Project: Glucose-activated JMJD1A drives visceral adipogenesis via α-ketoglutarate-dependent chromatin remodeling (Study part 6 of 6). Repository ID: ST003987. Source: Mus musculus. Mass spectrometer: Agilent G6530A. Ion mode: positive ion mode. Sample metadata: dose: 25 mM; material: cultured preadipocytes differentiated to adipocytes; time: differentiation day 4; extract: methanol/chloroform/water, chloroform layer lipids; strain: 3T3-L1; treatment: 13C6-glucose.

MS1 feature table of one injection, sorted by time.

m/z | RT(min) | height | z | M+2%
241.177 | 18.05 | 3.3e2 | - | -
177.113 | 18.05 | 2.7e2 | - | -
283.261 | 18.06 | 2.8e2 | - | -
111.089 | 18.07 | 4.8e2 | - | -
426.369 | 18.07 | 4.6e2 | - | -
207.160 | 18.07 | 3.6e2 | - | -
281.208 | 18.07 | 3.3e2 | - | -
880.830 | 18.08 | 7.1e2 | 1 | 26
311.309 | 18.08 | 3.4e2 | - | -
237.180 | 18.10 | 4.1e2 | - | -
115.076 | 18.10 | 2.8e2 | - | -
373.262 | 18.11 | 2.8e2 | - | -
101.064 | 18.11 | 2.5e2 | - | -
114.110 | 18.12 | 4.4e2 | - | -
113.062 | 18.12 | 2.6e2 | - | -
168.037 | 18.13 | 3.8e2 | - | -
141.111 | 18.13 | 2.8e2 | - | -
283.186 | 18.13 | 2.5e2 | - | -
172.146 | 18.15 | 6.1e2 | - | -
111.091 | 18.15 | 3.8e2 | - | -
150.029 | 18.15 | 3.0e2 | - | -
329.158 | 18.16 | 3.9e2 | - | -
112.078 | 18.16 | 2.9e2 | - | -
907.847 | 18.18 | 7.1e2 | - | -
269.216 | 18.18 | 5.2e2 | - | -
283.263 | 18.18 | 3.3e2 | - | -
130.051 | 18.18 | 2.8e2 | - | -
139.076 | 18.18 | 2.5e2 | - | -
207.164 | 18.19 | 3.7e2 | - | -
280.159 | 18.21 | 3.8e2 | - | -
241.217 | 18.21 | 3.7e2 | - | -
127.113 | 18.21 | 3.0e2 | - | -
139.116 | 18.21 | 2.8e2 | - | -
850.788 | 18.21 | 2.8e2 | - | -
908.850 | 18.22 | 3.4e2 | - | -
226.200 | 18.22 | 3.2e2 | - | -
129.055 | 18.22 | 2.5e2 | - | -
312.325 | 18.23 | 9.8e2 | - | -
906.847 | 18.24 | 1.1e3 | - | -
172.150 | 18.24 | 5.7e2 | - | -
141.112 | 18.25 | 2.7e2 | - | -
107.075 | 18.25 | 2.5e2 | - | -
202.145 | 18.26 | 2.9e2 | - | -
155.073 | 18.26 | 2.7e2 | - | -
284.294 | 18.27 | 7.6e2 | - | -
932.860 | 18.27 | 5.9e2 | - | -
139.120 | 18.27 | 3.5e2 | - | -
281.210 | 18.27 | 3.5e2 | - | -
448.285 | 18.28 | 3.3e2 | - | -
172.146 | 18.29 | 6.8e2 | - | -
114.106 | 18.29 | 5.9e2 | - | -
114.091 | 18.29 | 2.9e2 | - | -
388.268 | 18.29 | 2.8e2 | - | -
253.188 | 18.29 | 2.6e2 | - | -
409.384 | 18.31 | 2.6e2 | - | -
296.239 | 18.32 | 6.5e2 | - | -
237.183 | 18.32 | 4.2e2 | - | -
202.140 | 18.32 | 2.9e2 | - | -
127.116 | 18.33 | 3.4e2 | - | -
248.167 | 18.33 | 2.8e2 | - | -
155.107 | 18.33 | 2.8e2 | - | -
428.380 | 18.34 | 3.9e2 | - | -
933.861 | 18.34 | 3.6e2 | - | -
239.153 | 18.34 | 2.8e2 | - | -
435.320 | 18.35 | 3.2e2 | - | -
115.079 | 18.35 | 3.2e2 | - | -
114.110 | 18.36 | 5.4e2 | - | -
239.150 | 18.38 | 2.8e2 | - | -
101.108 | 18.39 | 5.1e2 | - | -
282.281 | 18.39 | 4.1e2 | - | -
107.070 | 18.39 | 2.7e2 | - | -
124.094 | 18.39 | 2.6e2 | - | -
127.081 | 18.41 | 3.0e2 | - | -
158.963 | 18.41 | 2.6e2 | - | -
174.127 | 18.42 | 9.0e2 | - | -
424.262 | 18.42 | 5.5e2 | - | -
253.211 | 18.42 | 3.4e2 | - | -
365.357 | 18.43 | 5.2e2 | - | -
111.089 | 18.43 | 4.3e2 | - | -
362.340 | 18.43 | 3.0e2 | - | -
188.129 | 18.44 | 5.9e2 | - | -
113.061 | 18.44 | 2.6e2 | - | -
133.088 | 18.44 | 2.5e2 | - | -
408.215 | 18.46 | 2.8e2 | - | -
165.083 | 18.46 | 2.6e2 | - | -
958.874 | 18.46 | 2.6e2 | 1 | 42
224.129 | 18.47 | 5.4e2 | - | -
347.247 | 18.47 | 2.9e2 | - | -
139.118 | 18.47 | 2.9e2 | - | -
125.099 | 18.48 | 2.8e2 | - | -
336.324 | 18.48 | 2.5e2 | - | -
280.160 | 18.49 | 4.9e2 | - | -
111.048 | 18.49 | 2.8e2 | - | -
117.095 | 18.49 | 2.6e2 | - | -
367.374 | 18.52 | 3.5e2 | - | -
205.073 | 18.52 | 2.9e2 | - | -
155.109 | 18.52 | 2.7e2 | - | -
388.268 | 18.53 | 2.7e2 | - | -
219.171 | 18.53 | 2.7e2 | - | -
207.159 | 18.54 | 4.5e2 | - | -
127.080 | 18.54 | 2.8e2 | - | -
172.147 | 18.55 | 6.6e2 | - | -
163.133 | 18.55 | 4.0e2 | - | -
130.088 | 18.55 | 2.9e2 | - | -
214.218 | 18.55 | 2.5e2 | - | -
437.339 | 18.55 | 2.5e2 | - | -
850.781 | 18.55 | 2.5e2 | - | -
280.164 | 18.57 | 4.9e2 | - | -
426.367 | 18.57 | 4.7e2 | - | -
202.145 | 18.57 | 4.3e2 | - | -
241.174 | 18.57 | 3.8e2 | - | -
311.311 | 18.58 | 4.3e2 | - | -
141.113 | 18.58 | 3.9e2 | - | -
168.124 | 18.58 | 3.4e2 | - | -
420.232 | 18.59 | 4.6e2 | - | -
537.519 | 18.59 | 3.2e2 | 1 | -
185.115 | 18.60 | 4.5e2 | - | -
366.369 | 18.63 | 6.8e2 | - | -
424.258 | 18.63 | 5.1e2 | - | -
537.525 | 18.63 | 4.0e2 | - | -
112.076 | 18.63 | 2.5e2 | - | -
129.101 | 18.64 | 9.2e2 | - | -
565.553 | 18.64 | 8.0e2 | 1 | -
426.371 | 18.64 | 3.7e2 | - | -
111.091 | 18.64 | 3.5e2 | - | -
128.107 | 18.64 | 2.8e2 | - | -
145.094 | 18.65 | 2.6e2 | - | -
241.214 | 18.67 | 2.6e2 | - | -
327.076 | 18.68 | 2.6e2 | - | -
226.195 | 18.68 | 2.5e2 | - | -
252.190 | 18.69 | 7.5e2 | - | -
239.150 | 18.69 | 3.2e2 | - | -
435.324 | 18.69 | 2.6e2 | - | -
428.381 | 18.70 | 4.2e2 | - | -
373.258 | 18.70 | 3.6e2 | - | -
563.537 | 18.70 | 3.0e2 | 1 | -
205.143 | 18.70 | 2.6e2 | - | -
282.280 | 18.73 | 3.3e2 | - | -
864.829 | 18.74 | 5.4e2 | 1 | 32
435.317 | 18.74 | 3.0e2 | - | -
144.102 | 18.74 | 2.7e2 | - | -
124.091 | 18.74 | 2.6e2 | - | -
125.068 | 18.75 | 3.0e2 | - | -
185.116 | 18.76 | 4.2e2 | - | -
854.056 | 18.76 | 3.2e2 | - | -
142.125 | 18.77 | 4.0e2 | - | -
281.213 | 18.77 | 2.8e2 | - | -
177.108 | 18.77 | 2.7e2 | - | -
580.637 | 18.78 | 4.7e2 | 1 | -
311.315 | 18.78 | 3.8e2 | - | -
401.291 | 18.79 | 5.8e2 | - | -
282.277 | 18.79 | 3.0e2 | - | -
203.122 | 18.79 | 2.8e2 | - | -
890.842 | 18.79 | 2.5e2 | 1 | -
207.162 | 18.80 | 4.3e2 | - | -
155.069 | 18.80 | 3.8e2 | - | -
249.207 | 18.80 | 3.7e2 | - | -
732.794 | 18.81 | 3.4e2 | 1 | -
248.164 | 18.81 | 3.2e2 | - | -
130.084 | 18.81 | 3.1e2 | - | -
111.088 | 18.83 | 4.3e2 | - | -
109.072 | 18.83 | 3.5e2 | - | -
115.077 | 18.83 | 3.1e2 | - | -
370.353 | 18.83 | 2.6e2 | - | -
426.365 | 18.84 | 4.6e2 | - | -
109.103 | 18.84 | 4.0e2 | - | -
107.071 | 18.84 | 2.9e2 | - | -
282.281 | 18.85 | 3.9e2 | - | -
388.270 | 18.85 | 3.2e2 | - | -
581.637 | 18.85 | 3.0e2 | - | -
147.113 | 18.86 | 4.2e2 | - | -
207.160 | 18.87 | 4.5e2 | - | -
419.315 | 18.88 | 4.4e2 | - | -
127.112 | 18.88 | 3.4e2 | - | -
253.213 | 18.88 | 3.1e2 | - | -
448.285 | 18.89 | 3.4e2 | - | -
147.066 | 18.89 | 2.7e2 | - | -
308.294 | 18.90 | 2.6e2 | - | -
297.244 | 18.90 | 2.5e2 | - | -
165.080 | 18.92 | 3.4e2 | - | -
822.744 | 18.92 | 2.7e2 | - | -
387.274 | 18.94 | 8.1e2 | - | -
280.162 | 18.94 | 5.3e2 | - | -
109.075 | 18.94 | 3.0e2 | - | -
199.170 | 18.95 | 4.5e2 | - | -
139.117 | 18.95 | 2.8e2 | - | -
147.113 | 18.97 | 4.0e2 | - | -
296.242 | 18.98 | 7.0e2 | - | -
282.275 | 18.98 | 2.6e2 | - | -
281.167 | 18.98 | 2.5e2 | - | -
219.175 | 18.99 | 4.5e2 | - | -
155.109 | 18.99 | 4.2e2 | - | -
281.210 | 18.99 | 3.2e2 | - | -
448.292 | 19.00 | 3.0e2 | - | -
129.055 | 19.00 | 2.7e2 | - | -
426.366 | 19.01 | 3.8e2 | - | -
241.213 | 19.01 | 2.9e2 | - | -
313.331 | 19.01 | 2.8e2 | - | -
472.436 | 19.01 | 2.6e2 | - | -
239.150 | 19.02 | 3.2e2 | - | -
